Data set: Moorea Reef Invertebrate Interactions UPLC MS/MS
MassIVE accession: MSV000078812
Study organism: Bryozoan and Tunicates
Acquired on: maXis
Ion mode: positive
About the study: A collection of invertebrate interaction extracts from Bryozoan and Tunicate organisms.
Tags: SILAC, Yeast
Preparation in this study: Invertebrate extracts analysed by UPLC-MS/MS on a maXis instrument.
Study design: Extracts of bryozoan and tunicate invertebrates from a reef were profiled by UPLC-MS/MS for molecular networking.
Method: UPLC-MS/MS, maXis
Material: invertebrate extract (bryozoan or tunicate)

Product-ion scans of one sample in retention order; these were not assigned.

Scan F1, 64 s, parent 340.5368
mass = 94.0289, 129.0722, 129.0993, 187.0724, 224.9068, 227.1015, 253.1288, 260.9153, 264.9111, 294.8918, 300.8820, 301.9352, 325.1474, 325.8686
norm. int. = 626, 999, 641, 760, 716, 835, 641, 701, 641, 656, 954, 895, 701, 835

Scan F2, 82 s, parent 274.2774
mass = 120.9978, 134.9436, 144.0798, 158.9296, 170.9626, 182.9382, 187.9162, 198.9383, 216.9387, 222.9455, 234.9499, 243.9389, 244.9308, 252.9580
norm. int. = 565, 619, 500, 521, 999, 489, 543, 706, 673, 510, 543, 554, 510, 510

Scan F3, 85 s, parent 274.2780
mass = 72.0053, 88.9818, 152.9514, 166.9296, 170.9599, 193.9373, 194.9079, 198.9579, 205.0866, 216.9437, 218.9541, 232.9504, 234.9506, 252.9579
norm. int. = 331, 317, 434, 365, 303, 303, 413, 310, 372, 372, 372, 393, 999, 372

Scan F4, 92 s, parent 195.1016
mass = 92.0778, 113.9644, 120.9520, 134.9458, 135.9541, 136.9439, 138.9504, 152.9564, 156.9647, 172.9580, 174.9696, 176.9753, 178.0034, 186.9469
norm. int. = 248, 266, 254, 668, 296, 337, 438, 367, 290, 278, 999, 313, 337, 260

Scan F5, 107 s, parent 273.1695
mass = 88.0387, 111.0571, 129.0992, 140.9574, 168.9168, 173.9033, 182.9381, 206.0447, 214.9232, 222.9394, 234.9490, 239.9350, 248.9312, 254.0979
norm. int. = 341, 359, 743, 350, 359, 324, 333, 367, 504, 350, 999, 529, 324, 393

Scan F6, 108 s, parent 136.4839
mass = 91.0557, 108.9026, 115.9690, 116.9295, 120.9279, 120.9454, 124.9435, 124.9836, 125.9728, 133.9739, 134.0360, 134.9402
norm. int. = 569, 323, 938, 999, 553, 907, 953, 569, 661, 661, 338, 538

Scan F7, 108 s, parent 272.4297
mass = 131.0001, 186.9387, 195.9091, 204.9131, 211.9798, 213.9303, 221.9310, 224.9086, 227.9357, 230.0063, 234.9037, 234.9494, 253.9017, 269.9135
norm. int. = 474, 505, 463, 494, 453, 669, 536, 999, 474, 453, 484, 525, 505, 474

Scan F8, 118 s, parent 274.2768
mass = 120.9605, 132.9626, 152.9511, 173.9295, 174.0633, 198.9265, 216.9386, 222.9363, 233.9106, 234.9512, 235.9500, 244.9119, 247.9561, 261.9023
norm. int. = 385, 357, 342, 428, 385, 542, 571, 364, 342, 999, 400, 335, 342, 392

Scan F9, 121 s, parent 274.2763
mass = 137.0952, 152.9523, 161.9539, 162.9365, 168.9222, 170.9596, 176.9407, 182.9357, 185.1022, 200.0734, 213.0846, 221.9311, 234.9546, 256.2715
norm. int. = 644, 505, 569, 999, 451, 827, 440, 548, 408, 440, 516, 548, 548, 451

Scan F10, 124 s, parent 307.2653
mass = 132.0972, 135.9379, 147.1155, 200.8842, 206.0704, 209.8737, 212.9188, 227.8779, 234.8790, 237.8803, 239.8769, 245.8903, 248.9406, 263.8997
norm. int. = 464, 444, 504, 565, 484, 494, 525, 575, 444, 454, 535, 949, 494, 999

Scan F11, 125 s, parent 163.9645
mass = 88.9499, 97.9552, 97.9946, 98.9558, 103.0532, 110.0971, 115.9680, 116.9275, 124.9742, 133.9780, 134.9410, 138.9362, 152.9476, 156.9609
norm. int. = 286, 335, 305, 341, 353, 341, 634, 244, 311, 999, 426, 292, 250, 213

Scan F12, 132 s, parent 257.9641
mass = 85.0286, 109.0998, 130.9977, 133.9746, 170.9443, 206.1133, 214.0842, 230.9270, 234.9465, 236.9431, 238.9366, 239.0275, 248.9438, 256.2648
norm. int. = 582, 534, 475, 514, 485, 446, 456, 999, 747, 679, 485, 446, 524, 534

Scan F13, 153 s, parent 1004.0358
mass = 209.0768, 518.1993, 535.7659, 798.9417, 831.6348, 883.0646, 944.0009, 944.9717
norm. int. = 431, 242, 53, 126, 231, 179, 999, 389

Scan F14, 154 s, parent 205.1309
mass = 120.9550, 124.9703, 138.9763, 140.9600, 143.9940, 149.0545, 156.9716, 164.1407, 166.9531, 173.9299, 174.9570, 174.9859, 178.8723, 178.9494
norm. int. = 477, 468, 342, 423, 414, 333, 999, 180, 261, 450, 468, 306, 324, 468

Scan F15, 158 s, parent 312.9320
mass = 106.0365, 130.0659, 136.0142, 172.0460, 179.1087, 239.0397, 258.8943, 264.9076, 274.8939, 276.9082, 278.9242, 286.9163, 294.9146, 312.9326
norm. int. = 604, 549, 604, 702, 527, 680, 724, 626, 593, 999, 746, 549, 779, 933

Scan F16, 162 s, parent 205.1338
mass = 100.9303, 124.9746, 130.0638, 134.9383, 136.9717, 138.9618, 147.0723, 149.0277, 156.9707, 162.0045, 163.9622, 164.9771, 169.8721, 170.9601
norm. int. = 515, 297, 312, 445, 320, 343, 320, 367, 999, 304, 570, 343, 343, 359

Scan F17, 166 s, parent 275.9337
mass = 129.0997, 131.0136, 139.0706, 147.1094, 186.9201, 187.1180, 198.9494, 215.9011, 224.1467, 230.1196, 234.9510, 240.9316, 259.9234, 274.2680
norm. int. = 811, 839, 999, 528, 565, 547, 613, 500, 528, 537, 631, 537, 537, 698

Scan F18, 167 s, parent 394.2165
mass = 125.9949, 129.1014, 160.1036, 219.1513, 254.0408, 272.1266, 290.8920, 306.7824, 327.0579, 331.1424, 366.8874, 368.1609, 379.6989, 388.2144
norm. int. = 695, 630, 586, 999, 739, 652, 619, 684, 630, 608, 608, 727, 684, 630

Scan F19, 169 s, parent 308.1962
mass = 110.0741, 123.0564, 145.0961, 154.1305, 171.1512, 175.1118, 180.0762, 185.1642, 203.0578, 210.1475, 225.0349, 247.0518, 266.0873, 286.9298
norm. int. = 407, 375, 471, 356, 350, 999, 356, 375, 350, 382, 344, 369, 382, 401

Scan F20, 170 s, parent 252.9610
mass = 110.0721, 145.0721, 156.9683, 186.9031, 187.0609, 198.9323, 211.1175, 212.9188, 216.9358, 218.9264, 234.9502, 236.9343, 236.9870, 239.9324
norm. int. = 191, 178, 171, 188, 174, 345, 191, 218, 771, 218, 999, 382, 198, 205

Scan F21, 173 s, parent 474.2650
mass = 81.1114, 103.0795, 120.0774, 130.1008, 227.1207, 229.0747, 244.1326, 292.1619, 356.1548, 373.1963, 395.3318, 403.0730, 461.0396, 463.2331
norm. int. = 701, 643, 509, 557, 999, 509, 509, 509, 615, 490, 538, 500, 567, 528

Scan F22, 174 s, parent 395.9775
mass = 121.0808, 171.1106, 187.1124, 193.1347, 201.0899, 227.1222, 290.7392, 310.9172, 311.9703, 313.1388, 327.7235, 377.8981, 394.1279, 394.1909
norm. int. = 351, 479, 358, 351, 378, 452, 419, 364, 371, 661, 439, 574, 999, 439

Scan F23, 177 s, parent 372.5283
mass = 110.0742, 114.0173, 182.1327, 187.1070, 234.1753, 237.1401, 242.1061, 244.0908, 276.1261, 295.0940, 300.1404, 311.0857, 354.8826, 355.8773
norm. int. = 407, 430, 407, 407, 407, 507, 453, 469, 407, 438, 530, 446, 999, 484

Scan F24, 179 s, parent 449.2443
mass = 120.0773, 122.0281, 130.0630, 187.1042, 203.1014, 205.1234, 262.1180, 263.1204, 267.1069, 305.1366, 334.8478, 340.7405, 371.0327, 379.8343
norm. int. = 770, 266, 243, 285, 999, 303, 275, 243, 271, 294, 243, 271, 233, 229

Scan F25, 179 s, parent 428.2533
mass = 170.0378, 203.1031, 204.1152, 216.0851, 240.0801, 254.1136, 263.1688, 287.0948, 327.1368, 329.1937, 358.7721, 364.4226, 364.7948, 410.2001
norm. int. = 407, 999, 630, 430, 400, 484, 423, 400, 538, 430, 461, 407, 400, 423

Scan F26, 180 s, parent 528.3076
mass = 155.0796, 185.1631, 187.1414, 199.1786, 205.0820, 227.1732, 231.0538, 293.8711, 302.1362, 303.1363, 384.3248, 410.4661, 415.2119, 456.8215
norm. int. = 290, 238, 246, 306, 560, 222, 218, 246, 999, 286, 214, 218, 205, 254

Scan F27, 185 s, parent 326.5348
mass = 110.0699, 120.0794, 129.1030, 155.0829, 199.1149, 199.1819, 205.0494, 210.1215, 237.1706, 239.0950, 284.1198, 286.1856, 296.1600, 300.1533
norm. int. = 602, 674, 999, 396, 412, 404, 420, 404, 428, 444, 404, 436, 428, 412

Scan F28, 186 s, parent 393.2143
mass = 120.0850, 121.0262, 129.1020, 149.0208, 178.9305, 227.1314, 233.1630, 263.0754, 286.8861, 291.1160, 302.8654, 318.8728, 373.9116, 393.2091
norm. int. = 308, 297, 427, 351, 335, 286, 356, 302, 286, 319, 302, 302, 313, 999

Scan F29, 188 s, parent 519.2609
mass = 53.9133, 110.0804, 114.0916, 147.0769, 187.1370, 215.1389, 247.0987, 255.1430, 272.1775, 286.1891, 359.8506, 376.6664, 449.8258, 474.0058
norm. int. = 385, 409, 440, 409, 385, 385, 496, 653, 999, 629, 409, 393, 448, 417

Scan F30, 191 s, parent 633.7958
mass = 147.0771, 185.1643, 187.1671, 201.1353, 286.1523, 287.1896, 316.1983, 473.2185, 485.4502, 521.9089, 526.7913, 547.4319, 617.7795, 625.7941
norm. int. = 661, 661, 722, 645, 676, 707, 661, 707, 753, 999, 676, 845, 799, 891
